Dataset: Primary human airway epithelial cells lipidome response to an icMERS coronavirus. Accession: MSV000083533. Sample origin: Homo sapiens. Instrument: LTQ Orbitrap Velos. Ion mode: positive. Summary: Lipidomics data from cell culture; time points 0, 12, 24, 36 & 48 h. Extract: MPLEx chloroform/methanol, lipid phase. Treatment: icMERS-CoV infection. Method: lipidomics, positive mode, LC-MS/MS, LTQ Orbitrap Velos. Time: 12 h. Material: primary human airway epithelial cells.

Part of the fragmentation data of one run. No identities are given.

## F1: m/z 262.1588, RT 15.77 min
123.1107	32
135.1602	43
140.0840	43
142.1304	999
142.8987	76
145.0978	39
148.0581	110
149.1430	94
150.1724	60
152.0906	37
157.0747	61
163.1525	64
164.1468	64
171.0639	80
178.0630	55
180.1812	41
187.2231	83
188.2145	101
189.2449	32
191.1207	521
192.0863	956
192.9285	61
201.1486	68
202.1667	114
206.1837	118
215.2145	96
217.1729	120
218.1503	41
219.0283	100
226.8810	140
229.2545	64
233.1841	42
234.2103	137
243.1974	472
244.2205	774
245.2917	445

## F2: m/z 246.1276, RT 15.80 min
62.0876	30
91.0960	42
96.1043	44
105.0896	32
121.1241	201
135.1790	170
136.1712	144
138.0791	95
142.1649	36
147.0867	337
150.1358	274
161.1597	160
174.2103	159
175.2175	276
176.1949	228
184.0870	21
187.1267	68
189.1416	518
190.2035	119
202.1098	74
204.1677	50
204.8796	71
218.2499	155
218.9497	32
228.2307	481
229.1848	999
230.2012	87

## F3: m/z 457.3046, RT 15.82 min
192.9946	43
205.1784	36
209.1548	26
249.2550	42
251.2652	30
288.2093	51
309.2175	37
311.2941	26
325.2189	35
331.2725	96
335.2853	106
337.1921	259
338.2331	30
351.1369	49
353.2531	52
361.2589	46
367.3916	30
368.4209	31
369.3494	37
379.3874	67
383.3199	65
384.4667	118
385.3795	121
386.3649	297
397.2262	65
398.2054	26
399.2832	999
401.3416	58
403.2896	27
404.3183	26
411.2508	59
421.3505	66
425.4016	50
438.4662	146
439.3262	784
440.3420	115

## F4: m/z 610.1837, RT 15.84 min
149.0447	212
167.0553	70
216.1380	22
221.0840	291
225.0426	34
239.0947	210
266.9988	41
281.0510	131
285.0094	409
299.0615	251
344.9757	61
355.0695	999
400.9845	126
415.0359	99
418.9949	100

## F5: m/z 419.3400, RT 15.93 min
256.2900	29
257.2221	21
270.2111	30
271.2029	34
365.3534	27
381.3932	89
382.4034	143
383.3718	999
384.2293	25
401.3754	138

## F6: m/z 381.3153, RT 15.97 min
109.0713	47
149.1336	42
177.1818	78
191.1712	54
201.1329	59
203.2037	93
205.2353	95
215.2023	80
217.1928	49
227.2100	53
229.1922	58
237.1895	62
241.1974	68
243.1821	58
245.1865	89
247.1206	71
253.2385	54
255.2009	328
257.2442	69
259.1910	132
261.1178	83
269.2189	290
271.2614	105
283.2614	77
285.2658	110
297.2608	98
307.3701	54
311.3279	54
321.2976	66
323.3093	106
325.3051	107
335.3631	49
339.3714	42
345.3016	41
363.3376	999
364.2957	69

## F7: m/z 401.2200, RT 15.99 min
185.1674	22
187.1609	25
199.2294	82
200.1842	39
201.1530	71
219.2284	26
223.1963	24
225.0911	34
253.2926	22
263.2400	20
271.2373	25
273.3231	35
279.1950	41
281.2993	33
297.2768	26
299.1910	262
300.2267	459
301.2036	875
302.1636	22
327.2278	40
339.2765	22
341.3441	41
343.2130	31
345.2548	140
355.3137	35
365.3676	137
373.3432	47
382.4370	162
383.3610	999
384.3653	74

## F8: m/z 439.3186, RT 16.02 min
209.1998	45
229.1802	29
237.1906	32
299.3260	43
301.2380	39
305.2707	38
307.2486	35
309.3093	31
317.1844	79
319.2623	149
321.2201	74
324.6971	27
325.3059	84
327.2620	31
333.3993	32
335.2505	48
337.3707	31
347.3298	31
351.2949	42
355.2660	26
361.2227	122
365.3498	28
379.2480	130
380.2577	44
381.1917	84
393.4676	67
395.3943	75
397.3267	40
403.3419	95
407.3131	85
409.2287	31
411.2501	83
420.7154	120
421.3904	755
422.3611	101
439.3235	999

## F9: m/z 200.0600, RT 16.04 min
139.0833	193
140.1460	206
143.0652	28
158.0766	999
159.0646	46
163.1818	21
164.2118	32
181.1748	49
182.0971	127
183.1443	56

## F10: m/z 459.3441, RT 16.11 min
193.0089	83
207.0859	66
217.1664	48
235.1921	34
237.1929	57
253.1365	47
319.2346	35
321.2569	202
322.2318	37
323.3101	27
327.3534	27
337.2497	70
338.2962	36
339.2236	337
340.2450	27
353.2415	46
355.2299	50
356.3546	52
371.2232	40
381.2495	53
385.4267	29
387.4113	96
399.1818	87
400.3430	34
401.3300	85
403.1935	999
403.9302	29
413.3213	64
415.3187	27
417.3648	37
423.2746	78
424.3199	36
441.2479	959
442.2324	248
450.3058	444
450.9959	272

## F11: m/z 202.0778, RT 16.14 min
60.0207	20
118.1266	22
120.1260	49
121.1610	45
130.9374	87
141.1296	543
142.0928	224
143.1617	34
145.1544	67
155.1930	28
158.1815	34
161.0411	52
166.1495	94
184.2192	999
185.1643	330
199.0691	24
200.1381	63

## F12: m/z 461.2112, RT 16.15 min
167.0532	186
217.0332	50
223.1200	63
237.1379	53
263.1530	61
295.1236	41
321.3465	53
323.2512	61
325.2404	34
339.2724	82
341.1754	999
342.2052	51
348.2983	98
367.2361	37
387.3368	21
405.3032	36
415.3473	41
425.2244	40
442.2894	47
443.3033	651
444.2134	46

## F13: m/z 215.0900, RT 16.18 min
187.1118	999

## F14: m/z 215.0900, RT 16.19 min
95.0613	70
105.0860	108
113.1457	91
114.1261	80
122.1238	22
123.1269	50
125.9257	48
127.0384	227
129.1705	73
131.1521	129
133.1164	30
140.1278	21
147.8943	26
155.0258	549
156.9952	78
158.1023	53
159.1156	295
169.1977	313
171.1650	62
172.7947	143
174.1611	77
179.1970	139
181.1936	47
197.0657	999
198.2293	223

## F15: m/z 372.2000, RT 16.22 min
85.0656	36
105.0513	31
163.1505	32
211.1785	39
220.0956	80
222.1292	71
232.1985	40
234.1390	29
237.0520	592
238.1753	151
242.1730	35
250.2977	50
251.1683	27
252.2267	72
255.1134	32
266.1181	26
268.1559	74
269.3039	53
283.2354	65
302.2032	59
309.2805	40
311.3457	33
312.2132	58
313.3051	338
314.2399	27
315.1879	59
316.2076	59
322.1606	36
327.2890	55
336.3269	30
337.3128	93
340.1525	999
344.2438	31
354.1945	663
355.2170	855
356.0662	65

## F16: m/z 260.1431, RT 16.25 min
123.1148	70
131.9993	44
136.1451	49
140.1212	37
142.1308	48
144.0974	41
149.1101	211
150.1440	46
156.1543	51
163.0987	145
169.0371	118
170.1524	97
181.1313	37
183.1768	169
185.1585	494
186.0975	395
189.2093	170
190.1310	80
196.9564	131
199.1287	121
200.2023	116
201.1647	94
203.1073	451
204.1894	132
214.1899	90
217.2657	213
218.1864	154
223.2528	39
224.2823	116
225.2430	208
231.2347	110
232.2270	107
233.0636	46
241.2258	259
242.2727	999
243.1678	763

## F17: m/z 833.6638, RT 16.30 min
267.0148	95
281.0786	145
282.1530	148
355.2688	771
356.1682	449
357.1231	130
383.2385	475
397.2538	167
417.4710	150
429.2054	107
503.2843	143
504.1812	236
529.3523	113
577.5869	158
625.3951	88
645.4989	98
647.7455	228
648.7682	721
682.6476	81
691.4813	120
703.7018	152
721.6559	95
732.1737	106
733.5009	110
739.5974	116
746.6609	978
747.7798	486
749.6224	91
759.4962	138
770.4871	86
773.9009	338
777.6750	109
797.6024	130
812.0784	99
815.7114	999
816.6034	316

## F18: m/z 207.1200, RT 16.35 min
91.0674	374
129.0525	999
149.1145	21
151.0132	31
189.1417	374

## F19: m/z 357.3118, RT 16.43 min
105.0128	181
193.0932	23
217.1902	58
219.0853	51
222.2095	21
233.0960	46
235.1275	56
237.0679	209
239.1495	66
243.1635	23
245.1985	24
253.0439	28
263.1696	27
279.1839	24
283.2510	22
301.1288	78
311.2674	31
321.1858	108
325.3331	40
339.1663	999
340.1672	162

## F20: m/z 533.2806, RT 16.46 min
91.0541	47
105.0333	31
117.0698	39
131.0855	31
176.9920	40
181.0999	20
193.1012	61
195.0028	999
205.1001	21
339.2894	400

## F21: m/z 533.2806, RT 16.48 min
193.0441	32
194.9839	702
261.1878	40
309.2319	32
327.2586	45
333.2281	56
335.2084	54
339.3200	69
349.2363	31
365.2027	38
371.2019	33
383.2353	46
396.3068	34
397.2817	77
403.2375	28
411.2832	85
412.3098	30
413.2858	387
429.2852	44
431.3764	59
455.4505	39
459.2959	39
461.5287	33
471.5090	42
472.2895	45
473.3170	166
475.3337	103
487.5265	86
488.4030	35
489.3847	44
497.4520	62
501.3742	80
505.1636	32
514.3518	121
515.3622	999
516.4042	680

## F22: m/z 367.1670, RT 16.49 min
105.0206	51
123.1623	31
149.1391	31
151.1413	27
159.0773	22
161.1030	50
175.1958	22
209.2135	27
219.2582	38
221.2553	26
239.2403	39
241.2977	22
245.2248	123
247.2159	200
249.1354	113
253.2334	32
255.2407	93
263.2541	52
265.3095	24
271.1992	21
285.3513	25
289.2490	29
293.2988	28
307.2332	109
308.3370	27
309.2536	127
311.2020	156
321.3451	107
323.3579	46
325.4032	45
331.2699	118
335.3214	48
339.3126	32
348.3940	112
349.3180	999
350.3758	63

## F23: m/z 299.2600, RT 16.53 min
91.0542	465
92.0576	362
92.8580	22
93.0608	53
99.1313	25
105.0335	999
105.0697	29
106.0564	23
106.9006	23
129.0694	32
130.0734	39
145.0641	32
167.0851	44
168.0885	24
179.0853	33
182.1045	88
183.1069	54
193.1007	76
194.1047	133
195.0795	27
195.1074	78
203.1429	20
206.1044	150
207.1079	127
220.1196	107
221.0958	152
221.1236	155
271.2813	75
281.1326	71
296.1627	24

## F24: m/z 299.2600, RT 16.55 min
104.9733	307
141.0925	32
142.0645	25
145.0564	42
169.1492	30
179.1347	32
182.1861	169
183.2156	74
194.1602	96
195.1553	87
199.0972	53
207.1682	44
219.1942	153
220.1927	784
221.1448	999
227.1040	25
243.2011	32
253.2498	29
271.2885	123
281.2425	465
282.3513	111

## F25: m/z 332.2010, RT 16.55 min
112.0521	24
121.0788	59
136.1422	33
154.0779	22
167.1848	23
194.1765	34
204.1535	37
210.1665	43
212.1599	71
213.1777	20
219.1764	359
225.1828	35
226.1963	56
227.2001	21
233.2856	25
244.2245	21
246.9622	45
248.2076	96
250.2813	22
254.1908	25
259.9877	20
265.9592	24
269.0252	32
270.3043	54
272.3011	86
274.2952	81
276.3351	99
286.3386	31
287.2070	33
288.3060	53
289.1697	45
291.2168	32
297.2681	145
314.2281	999
315.1818	282

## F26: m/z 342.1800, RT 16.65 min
205.1921	39
208.1927	43
219.1574	28
220.1460	66
222.1087	194
223.0851	204
224.1177	999
224.9638	38
246.1609	64
248.2275	34
263.2068	27
264.2262	33
281.2321	165
282.2661	697
300.2691	449
310.1693	40
324.2115	330
325.3097	32

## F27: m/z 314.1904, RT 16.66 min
105.1166	30
117.0219	825
121.0905	41
143.1510	50
149.1409	60
173.2091	29
181.1200	34
185.1613	25
193.2120	144
195.1300	55
207.1177	22
211.1358	39
219.1470	167
220.1078	363
221.1425	44
223.1209	23
231.1416	20
237.1648	77
243.2124	43
245.2153	28
253.3169	31
255.2936	41
257.2942	22
259.1879	274
269.2462	84
273.2144	31
279.2614	42
287.1890	65
297.1914	734
298.1512	999
298.7546	35

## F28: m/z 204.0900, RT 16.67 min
119.0548	26
144.0577	72
186.0403	37
187.0926	34
195.9910	29
197.1241	70
198.0203	399
199.0739	190
200.0799	999
201.0571	52
202.1460	521

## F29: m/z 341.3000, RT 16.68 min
105.0296	26
117.0503	22
167.1190	35
219.0960	71
221.0937	89
222.1969	24
223.0835	559
224.0925	23
245.0997	62
247.1544	51
263.1846	38
281.2195	999
281.8215	35
299.2200	652
323.1746	282

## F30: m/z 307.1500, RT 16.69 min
123.0696	114
128.9829	67
137.1114	36
149.0696	39
151.0824	43
165.1338	55
167.1623	43
179.1716	71
185.1721	86
187.1610	33
191.1244	42
205.2342	43
209.2230	43
211.2347	47
215.0864	271
219.2236	36
221.1606	60
223.2230	70
229.1027	999
230.2713	36
231.2723	51
233.2031	58
237.2862	52
247.2123	63
249.2198	112
251.2547	79
261.2549	38
265.2930	35
271.2243	106
275.3375	64
278.1447	35
279.2539	89
289.2293	685
290.2794	56
292.0836	104
293.2066	34

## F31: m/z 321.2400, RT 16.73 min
123.0632	122
137.1616	28
151.1375	107
163.2067	63
173.1212	30
175.2099	34
177.1520	47
179.2207	36
183.2130	63
191.1803	60
193.2457	129
195.1755	32
197.2225	43
203.2199	25
205.2328	59
207.2502	38
209.2369	41
217.2060	118
219.2474	95
229.2300	39
233.2103	48
237.2428	110
243.1635	180
251.3041	56
257.2105	25
261.2955	64
263.2509	59
265.3236	75
274.2191	24
275.2911	46
285.3028	186
287.3121	24
289.1728	58
293.3637	35
303.3066	999
304.1236	79

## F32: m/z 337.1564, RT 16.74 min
105.1118	40
107.1113	30
151.1886	28
163.1269	21
167.1042	74
169.2209	25
179.1692	31
191.2177	29
205.2323	29
207.2006	39
217.1550	50
219.2266	27
221.2283	45
231.1093	79
233.2060	86
235.2366	41
237.2955	30
245.3058	31
259.1892	256
261.2673	22
263.2574	25
276.3048	45
277.2678	76
279.2942	41
281.2629	55
291.2984	74
293.3129	30
295.2687	70
301.3295	134
305.3317	22
309.3459	46
319.2953	999
320.2105	91

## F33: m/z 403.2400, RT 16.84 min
123.0502	34
151.1957	44
169.1942	42
183.1681	56
195.1883	32
197.1770	59
221.2362	44
255.2398	115
269.1894	36
271.2541	78
281.2655	66
283.2569	217
285.3014	67
291.1423	63
297.3096	35
299.1837	37
305.3509	56
319.3286	47
325.2894	32
329.2538	160
333.1418	37
341.3943	46
343.2282	80
344.2742	98
345.3256	131
346.1373	42
347.2299	160
357.3777	64
358.3175	64
359.3030	37
361.3983	70
371.2856	52
375.3092	125
384.3805	164
385.3422	999
386.3498	220

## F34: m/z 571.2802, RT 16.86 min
227.2766	124
228.2017	52
411.3658	33
412.3623	45
413.3915	22
440.2419	24
441.3517	35
495.2621	31
497.4144	38
508.4765	23
511.4032	22
513.3842	43
525.3878	20
552.7153	82
553.5185	999
554.4988	637

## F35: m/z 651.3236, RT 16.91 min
91.0539	27
193.0995	22
219.1134	33
247.0972	38
249.1131	32
265.1067	26
267.1210	41
297.1644	24
337.2048	999
352.1795	45
355.1538	61
355.2153	789
373.2257	39
513.2454	27

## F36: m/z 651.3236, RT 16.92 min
337.2512	999
355.2748	69
395.4104	21
443.3137	93
531.1527	35
545.3804	24
563.6270	26
575.4642	53
577.4896	25
589.4623	21
591.3893	105
593.3029	88
605.4401	32
616.4663	23
619.1410	23
633.3623	276
634.3502	84

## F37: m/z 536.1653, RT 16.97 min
117.0698	22
149.0448	569
167.0554	224
221.0840	93
223.0630	82
225.0429	76
239.0948	71
281.0511	514
299.0616	999
326.9654	63
341.0181	70
344.9761	309
359.0289	141
415.0362	189
417.8550	24

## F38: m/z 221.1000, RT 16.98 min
95.1046	87
111.1030	108
117.1024	227
135.1403	175
137.0987	228
142.1404	317
143.1641	999
149.0863	43
161.1582	258
162.1083	33
163.0245	233
165.1689	177
166.9369	108
175.1541	201
179.1091	131
191.1927	97
203.1703	756
204.1722	128
210.0529	42
216.0698	101
217.1891	130

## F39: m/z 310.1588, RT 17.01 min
105.0616	225
117.1424	89
129.1354	65
153.0911	96
167.0813	551
177.1769	70
181.1304	90
182.1324	234
193.1333	194
205.1242	544
206.1542	530
208.1888	95
209.2114	46
217.1393	261
218.2745	162
219.0987	999
219.9185	68
231.1475	725
232.1344	961
233.0745	37
254.1911	38
266.2453	51
267.1981	52
268.2958	46
281.2527	62
282.3065	50
291.2155	76
292.2229	527
293.2282	227
294.1430	37
296.2815	160
308.2809	46

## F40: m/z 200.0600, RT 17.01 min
139.1507	151
140.1440	207
158.0941	999
158.9867	108
176.0550	40
177.1690	74
182.1161	112
183.1198	26
